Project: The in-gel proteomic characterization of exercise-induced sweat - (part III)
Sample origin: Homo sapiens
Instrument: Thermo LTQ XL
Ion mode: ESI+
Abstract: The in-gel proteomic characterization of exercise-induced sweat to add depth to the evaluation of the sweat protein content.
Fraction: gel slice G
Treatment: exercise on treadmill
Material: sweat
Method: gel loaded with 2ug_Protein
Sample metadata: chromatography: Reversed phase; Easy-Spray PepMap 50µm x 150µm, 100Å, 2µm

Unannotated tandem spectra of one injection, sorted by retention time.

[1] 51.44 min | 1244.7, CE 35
399.3 25
510.6 26
543.1 25
593.5 34
616.9 56
717.5 47
769.7 26
789.6 23
851.3 20
968.1 32
1070.8 24
1098.8 53
1129.1 23
1153.9 21
1184.2 82
1191.2 21
1200.5 25
1204.4 24
1206.0 35
1206.9 27
1207.8 21
1208.7 28
1211.3 21
1213.6 85
1222.6 40
1224.2 98
1226.2 100
1227.0 22

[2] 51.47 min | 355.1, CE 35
267.0 100
269.0 2
285.1 17
336.3 1
337.1 3
339.1 5

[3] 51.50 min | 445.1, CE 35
330.5 1
331.4 2
341.1 19
348.9 1
351.0 4
357.5 1
358.5 4
371.1 2
386.2 3
398.7 3
400.2 1
401.2 2
408.9 3
414.3 1
415.1 3
416.6 2
424.4 1
425.1 1
426.3 7
427.2 21
429.1 100
444.9 3

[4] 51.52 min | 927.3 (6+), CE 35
640.0 25
714.8 29
812.9 21
859.0 37
868.0 20
888.6 20
902.1 24
903.9 40
904.5 25
905.5 24
909.2 55
910.0 23
963.9 20
973.3 48
1001.0 38
1047.2 19
1048.2 19
1066.5 23
1110.9 25
1138.5 36
1141.8 29
1145.0 25
1157.9 62
1175.9 22
1179.8 28
1182.3 26
1196.9 23
1201.3 100

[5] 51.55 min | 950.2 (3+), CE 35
524.4 37
623.5 93
666.6 33
680.4 35
741.7 34
802.6 35
803.3 50
819.7 32
833.6 32
855.2 37
862.9 36
872.6 75
892.9 87
906.5 57
914.0 61
916.8 33
921.4 71
928.1 52
931.8 100
932.7 91
935.4 32
968.2 39
995.9 40
1054.3 66
1105.9 39
1244.8 90
1266.9 58
1605.0 31

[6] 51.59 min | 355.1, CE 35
267.0 100
269.1 2
284.9 16
337.2 3
339.1 3

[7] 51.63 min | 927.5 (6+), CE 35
758.7 33
858.5 24
878.0 24
882.4 26
891.6 45
900.1 62
904.1 52
904.8 25
908.3 35
909.8 71
911.1 37
957.7 50
961.4 25
968.6 47
972.9 28
1034.2 25
1063.9 23
1094.7 23
1129.8 26
1138.2 25
1138.9 41
1144.5 64
1145.3 28
1175.1 44
1197.0 69
1201.6 100
1236.2 32
1297.0 33

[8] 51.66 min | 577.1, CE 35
221.2 21
265.2 9
267.0 14
281.2 21
333.5 6
354.7 18
355.4 43
415.1 22
460.9 11
463.1 18
473.0 7
479.3 6
481.2 9
483.0 21
489.0 11
517.0 12
518.0 24
531.2 9
532.1 9
536.2 11
540.8 10
541.5 19
550.4 13
556.2 6
557.1 22
558.3 28
559.1 100
560.3 15

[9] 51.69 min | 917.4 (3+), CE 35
489.5 20
560.4 16
673.4 12
861.5 21
886.7 19
899.7 100
900.6 14
905.8 80
963.3 13
1005.7 18
1029.6 12
1030.7 16
1043.6 14
1086.8 37
1096.6 25
1113.7 23
1114.7 14
1115.8 22
1122.7 17
1131.6 37
1179.2 32
1187.6 16
1188.2 18
1215.2 25
1223.8 33
1243.0 17
1274.3 31
1550.3 16

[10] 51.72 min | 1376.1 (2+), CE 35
549.6 13
560.2 27
781.0 16
841.4 20
977.2 33
1034.6 6
1073.8 25
1113.5 8
1125.5 23
1233.7 15
1239.7 5
1241.4 12
1261.1 20
1270.2 11
1307.3 24
1337.8 20
1349.3 22
1357.6 38
1377.8 13
1490.7 15
1600.8 100
1620.0 40
1638.0 11
1677.9 5
1693.0 14
1739.3 14
1996.4 6
1997.6 18

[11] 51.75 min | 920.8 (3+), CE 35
678.2 14
711.1 18
784.0 13
802.7 28
813.6 16
842.7 14
846.3 22
855.2 13
860.9 37
862.7 16
868.6 22
873.8 19
879.4 27
885.1 14
898.5 18
900.3 39
901.4 14
902.2 63
903.1 100
906.4 26
908.2 22
934.8 15
1012.0 16
1035.6 25
1065.7 15
1100.4 21
1186.2 14
1192.8 21

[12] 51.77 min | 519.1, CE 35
268.2 7
281.2 58
342.0 8
392.8 9
404.1 12
405.0 21
413.1 10
424.1 9
425.1 33
434.2 7
439.0 10
459.0 14
460.0 19
461.2 16
463.1 9
473.3 10
477.9 14
481.1 19
482.9 32
488.6 10
490.0 16
491.2 15
496.7 13
499.3 18
500.2 67
501.1 100
502.9 57
504.2 15

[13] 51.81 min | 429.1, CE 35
315.0 2
318.9 6
325.0 2
341.1 100
357.6 2
358.8 8
409.2 1
410.2 2
411.1 5

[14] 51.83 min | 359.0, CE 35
139.2 1
265.0 1
268.1 5
269.1 12
270.1 23
271.0 6
272.0 2
273.1 1
285.2 1
286.3 2
287.1 2
288.0 2
289.2 2
299.3 1
301.4 3
311.7 2
313.1 3
314.9 2
315.9 1
318.0 2
319.0 1
319.7 1
326.9 9
328.8 2
339.0 2
341.0 100
342.2 4
343.2 1

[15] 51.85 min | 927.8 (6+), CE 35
758.6 87
780.4 51
792.0 40
847.1 45
858.6 79
882.5 67
885.9 46
892.3 80
897.0 55
897.9 100
904.1 61
904.9 47
909.7 82
957.9 38
963.9 44
968.4 52
991.3 56
996.8 62
1001.5 50
1034.3 46
1129.7 56
1136.4 41
1144.8 81
1182.2 57
1192.3 52
1201.5 87
1220.4 52
1297.0 67

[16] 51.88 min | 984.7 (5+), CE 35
595.3 18
735.0 14
835.0 14
869.6 15
907.4 12
928.0 15
932.4 21
938.0 13
941.4 36
943.9 12
951.4 17
959.6 13
963.6 24
965.7 18
966.6 35
967.7 25
969.2 40
1013.4 19
1020.8 26
1074.3 17
1080.2 16
1080.8 14
1112.1 18
1193.6 17
1237.0 19
1237.8 30
1242.9 100
1723.7 12

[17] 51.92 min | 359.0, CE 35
173.0 1
227.4 1
265.2 1
268.1 11
269.0 13
270.0 27
271.0 10
272.1 1
274.0 1
286.9 4
288.0 4
288.9 2
299.2 1
313.1 2
314.9 2
318.0 5
320.2 1
321.1 1
327.1 11
330.3 1
331.1 2
336.7 1
339.3 5
341.0 100
342.1 4
343.0 4
344.7 3
359.2 2

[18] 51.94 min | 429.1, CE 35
209.0 1
315.1 1
318.9 4
341.0 100
357.8 3
358.7 9
387.9 1
392.7 1
410.1 2
410.7 2
411.4 4

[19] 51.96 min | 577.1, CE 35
221.0 54
265.1 23
267.2 11
281.2 28
355.2 42
415.2 13
438.8 12
463.0 16
477.0 10
482.9 28
486.3 14
489.1 24
500.6 11
503.5 13
513.4 11
518.0 23
531.1 18
533.0 21
537.2 11
540.3 15
541.3 14
556.2 12
557.6 21
558.6 100
559.3 88
560.2 18
567.0 29
576.9 12

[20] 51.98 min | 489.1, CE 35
327.0 2
353.0 1
369.3 2
375.0 6
389.4 2
395.2 2
401.0 100
414.8 2
417.1 1
418.3 4
429.0 2
430.0 3
433.8 2
442.3 1
443.3 2
444.6 2
445.5 4
447.3 3
448.0 2
451.0 2
452.3 2
453.1 5
460.8 2
468.5 3
469.4 6
470.5 12
471.2 29
471.9 2

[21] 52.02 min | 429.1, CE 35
315.2 1
319.0 6
341.1 100
357.7 4
358.7 10
385.2 1
388.1 1
393.2 2
410.2 2
411.1 5

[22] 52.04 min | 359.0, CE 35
213.4 2
265.0 3
268.0 10
269.2 17
270.2 18
271.1 6
272.0 1
274.4 2
286.3 2
287.1 3
288.0 4
289.1 1
303.1 2
312.2 2
313.3 3
315.2 3
317.1 4
318.1 4
321.6 2
323.4 2
327.1 7
331.1 1
339.0 5
340.4 13
341.2 100
342.1 3
343.1 5
359.0 9

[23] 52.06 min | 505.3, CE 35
271.3 9
281.1 66
282.1 23
283.1 100
298.7 10
313.2 9
329.2 10
331.2 16
341.1 15
342.9 24
369.1 8
370.9 9
391.3 15
417.1 38
420.0 8
429.3 10
447.3 12
459.2 12
461.2 16
464.0 13
469.1 14
485.0 14
486.4 9
487.1 84
488.1 19
489.2 15
496.7 10
505.0 15

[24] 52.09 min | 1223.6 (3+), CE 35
588.2 19
893.8 31
913.7 100
1037.9 21
1042.2 21
1053.5 25
1060.7 76
1063.3 25
1152.4 19
1201.7 34
1202.8 26
1205.5 35
1207.4 19
1295.9 32
1297.3 32
1304.7 43
1318.6 20
1333.2 21
1364.1 78
1370.3 21
1378.7 24
1450.4 26
1534.8 21
1605.8 93
1618.7 20
1752.7 39
1772.1 23
1934.4 19

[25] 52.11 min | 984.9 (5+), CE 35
709.6 11
759.4 10
803.6 17
897.0 11
917.6 20
918.5 16
927.4 11
932.4 100
939.4 11
940.4 25
957.0 23
966.2 28
967.0 23
968.8 11
972.6 13
1068.1 24
1080.9 71
1094.7 14
1113.6 23
1143.0 12
1173.1 20
1176.8 16
1193.6 36
1197.9 11
1211.1 10
1242.8 67
1384.3 12
1428.1 12

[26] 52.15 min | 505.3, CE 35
221.2 13
281.0 75
282.2 36
283.2 100
298.8 12
299.9 8
313.3 14
331.4 18
343.0 8
369.1 8
371.4 19
387.4 8
389.2 14
390.5 8
412.1 9
416.3 12
417.1 60
429.3 33
446.0 15
447.4 28
461.0 8
464.0 8
469.2 19
485.1 11
486.8 63
487.4 67
488.5 29
489.4 12

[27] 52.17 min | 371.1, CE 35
129.0 3
146.9 3
240.8 2
257.1 3
259.0 4
277.1 6
281.0 2
282.1 5
283.0 3
294.2 1
311.1 2
312.0 1
327.0 1
329.1 1
330.0 2
335.2 1
342.8 1
351.2 2
352.3 9
353.1 16
355.1 100

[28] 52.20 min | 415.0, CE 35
301.0 1
321.1 6
326.9 100
343.7 1
344.8 13
355.1 1
355.9 1
368.2 1
371.3 1
373.9 2
384.5 1
385.8 1
395.5 2
396.2 4
397.0 11
399.2 7

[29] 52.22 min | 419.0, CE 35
282.2 6
283.0 3
303.2 4
304.2 6
305.2 5
320.3 3
324.1 29
325.2 10
329.2 15
330.0 28
331.1 6
347.7 3
359.2 5
360.1 4
373.2 5
375.2 3
376.9 5
377.9 6
382.3 5
383.2 5
389.1 3
390.2 6
398.8 10
400.1 24
401.1 100
402.4 8
403.2 27
419.0 5

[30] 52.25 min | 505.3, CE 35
221.1 7
281.1 56
282.3 27
283.1 51
300.7 13
313.1 19
331.3 17
343.1 10
371.5 12
387.2 11
389.2 10
391.2 8
411.0 16
417.2 33
429.3 27
430.4 10
445.3 8
446.1 17
447.4 22
467.1 9
468.9 12
473.2 49
475.3 8
485.3 8
487.1 100
488.4 29
489.1 23
505.0 9

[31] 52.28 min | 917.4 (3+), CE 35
371.2 35
376.3 22
560.4 19
831.5 27
861.2 30
870.0 16
894.2 18
896.3 16
899.2 57
905.7 39
960.9 24
1012.3 64
1029.7 20
1030.4 17
1096.1 20
1102.0 28
1113.4 19
1131.5 22
1178.9 17
1181.9 100
1186.2 19
1188.3 36
1190.8 20
1217.3 15
1223.6 54
1242.2 22
1260.5 55
1274.0 19

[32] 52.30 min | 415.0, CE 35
301.0 2
321.0 7
327.0 100
344.7 15
355.1 2
369.1 2
373.9 1
395.3 1
396.3 4
397.1 9
398.0 1
399.1 5
414.7 1

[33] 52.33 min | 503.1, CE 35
221.0 8
248.8 2
265.1 4
281.1 100
297.8 3
298.7 7
325.0 2
327.1 2
341.2 11
357.6 2
367.1 3
388.4 2
389.2 2
407.0 2
409.2 4
415.0 29
443.3 2
444.0 3
456.5 3
457.4 2
458.7 3
467.1 4
483.4 4
484.3 6
485.1 20
487.2 2
488.0 2
502.9 2

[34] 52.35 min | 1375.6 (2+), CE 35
673.4 33
743.6 25
1139.3 19
1183.7 49
1224.1 30
1225.8 25
1302.4 39
1304.9 21
1332.0 23
1334.6 37
1339.1 51
1339.7 38
1348.5 47
1353.6 31
1357.5 40
1358.4 54
1454.3 22
1490.5 28
1549.5 36
1559.0 100
1636.1 34
1638.1 32
1660.7 26
1700.6 45
1791.1 60
1852.0 31
1860.7 29
1908.8 20

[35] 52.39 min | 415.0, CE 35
301.2 2
321.0 7
325.1 1
327.0 100
343.4 1
344.3 3
344.9 11
357.3 1
369.1 1
379.2 2
396.3 6
397.1 10
398.2 1
399.0 5

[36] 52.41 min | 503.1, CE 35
221.1 8
248.9 2
265.1 4
281.0 100
298.5 6
326.9 2
341.0 11
358.4 2
363.0 2
367.0 4
388.8 5
409.2 5
415.1 27
443.4 2
444.2 3
456.3 2
457.3 3
459.1 2
462.1 2
466.0 2
467.0 2
471.0 2
472.6 2
474.3 2
482.2 3
484.4 9
485.3 16
486.2 2

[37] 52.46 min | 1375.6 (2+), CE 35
471.2 31
974.9 29
984.4 23
1002.6 25
1012.5 47
1078.6 28
1144.7 31
1208.8 25
1230.0 28
1239.7 30
1242.4 69
1257.7 33
1260.4 47
1261.8 28
1285.8 22
1331.9 21
1348.6 34
1357.7 36
1358.4 20
1359.1 21
1491.2 100
1598.0 63
1610.0 19
1623.3 61
1658.8 21
1739.1 27
1740.0 28
1800.6 21

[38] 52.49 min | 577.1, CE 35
221.2 36
281.1 23
298.6 7
355.1 34
415.2 32
441.2 6
457.3 7
463.0 10
482.6 9
488.8 9
514.0 6
517.1 8
517.8 16
518.4 7
531.1 7
533.5 19
535.9 7
539.4 7
540.8 18
541.4 9
542.2 7
557.0 13
558.1 30
559.0 100
560.1 17
561.5 15
562.3 7
568.3 7

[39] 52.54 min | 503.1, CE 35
221.1 9
264.9 3
281.2 100
297.9 3
298.7 5
327.2 2
341.1 8
367.1 1
388.3 1
389.3 2
409.2 3
414.2 1
415.2 25
424.7 1
443.1 2
444.0 3
456.7 3
462.1 3
465.0 2
466.9 3
474.9 1
479.0 2
483.1 4
484.3 9
485.1 15
486.1 3
494.1 1
503.0 3

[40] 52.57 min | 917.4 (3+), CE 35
371.1 28
489.3 31
560.4 35
747.2 33
781.9 29
801.2 28
803.5 51
839.7 28
859.2 42
870.5 67
871.3 39
898.3 32
899.5 80
900.4 99
905.4 70
971.3 28
1012.5 100
1030.7 28
1072.9 76
1096.0 42
1113.5 31
1131.6 51
1181.6 54
1186.5 29
1187.7 67
1223.5 34
1243.5 30
1260.2 28

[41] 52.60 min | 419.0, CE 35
282.2 4
324.3 23
325.3 11
328.1 10
329.0 19
330.0 32
331.0 17
339.7 4
344.0 4
347.6 7
356.2 5
359.2 5
360.1 7
362.4 4
373.2 8
374.9 10
378.2 7
383.0 12
389.2 4
391.1 8
394.9 5
398.9 11
400.4 42
401.2 100
402.4 14
403.1 26
410.3 5
419.0 7

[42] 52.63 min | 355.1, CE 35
267.0 100
269.0 2
284.8 17
336.4 2
337.1 2
339.0 4

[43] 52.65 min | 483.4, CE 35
175.1 21
232.7 13
233.3 26
290.6 17
309.3 12
347.1 7
357.0 6
369.1 27
370.0 6
388.7 10
389.9 20
407.4 8
420.4 8
423.1 8
424.1 11
425.2 20
437.0 20
439.0 16
445.3 11
447.0 10
462.9 18
463.5 10
465.1 100
466.1 14
467.0 7
469.0 6
474.5 7
483.1 7

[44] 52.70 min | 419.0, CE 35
283.0 4
324.0 20
325.0 8
327.9 9
329.2 12
330.1 27
331.2 15
342.2 5
346.6 3
347.6 3
357.3 3
358.3 5
359.2 5
372.4 5
373.1 3
374.3 7
375.4 9
377.7 9
381.5 7
382.5 8
383.2 4
389.0 6
398.4 6
399.4 11
400.4 40
401.1 100
402.1 9
403.1 24

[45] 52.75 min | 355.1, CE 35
267.0 100
268.9 2
285.0 16
337.1 2
339.0 4

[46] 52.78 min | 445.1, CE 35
222.3 2
289.3 1
311.2 1
331.1 3
341.0 23
351.1 4
358.6 2
371.5 2
385.8 3
400.5 1
401.3 1
404.0 3
407.3 1
409.3 2
417.0 2
425.1 6
426.2 4
427.1 19
429.0 100

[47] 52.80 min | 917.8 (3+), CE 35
300.4 26
640.8 38
730.4 34
744.6 28
779.1 33
781.0 38
803.1 24
824.3 25
830.7 47
831.4 35
839.4 30
871.2 29
882.4 32
898.8 64
899.5 79
900.6 26
905.4 48
936.5 100
979.5 50
1179.1 42
1181.6 44
1187.7 38
1189.8 30
1191.4 25
1215.4 77
1260.6 31
1287.8 26
1445.8 26

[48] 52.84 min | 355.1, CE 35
267.1 100
269.1 1
285.0 16
337.2 3
339.1 5

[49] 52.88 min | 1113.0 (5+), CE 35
533.9 34
779.5 40
879.8 32
906.6 35
934.6 32
953.0 32
959.8 41
974.2 28
1050.4 67
1052.4 30
1053.5 50
1055.0 39
1077.6 33
1167.4 30
1171.6 59
1201.5 100
1225.1 59
1253.5 68
1264.0 48
1272.8 32
1282.2 29
1332.7 33
1334.9 52
1374.8 32
1380.6 28
1384.4 28
1438.7 44
1481.2 38

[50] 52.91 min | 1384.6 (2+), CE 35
471.3 10
542.4 9
801.1 13
1009.6 9
1101.6 15
1106.4 36
1181.2 10
1202.7 11
1238.2 9
1265.5 25
1276.7 10
1322.6 16
1326.6 14
1350.4 10
1364.5 9
1366.6 14
1369.1 19
1491.2 20
1497.2 11
1511.7 100
1512.7 19
1550.7 14
1626.7 51
1628.1 40
1630.2 36
1681.4 9
1693.5 16
1779.5 32

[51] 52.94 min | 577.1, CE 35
221.1 24
249.1 14
281.0 24
298.7 7
305.0 7
355.2 38
401.0 7
415.0 30
420.5 7
441.1 11
462.5 17
463.2 17
481.0 8
483.2 14
489.0 25
507.1 7
515.4 10
517.1 13
518.0 43
531.1 13
533.2 17
535.5 15
539.0 11
540.9 17
557.0 18
558.2 51
559.1 100
561.3 12
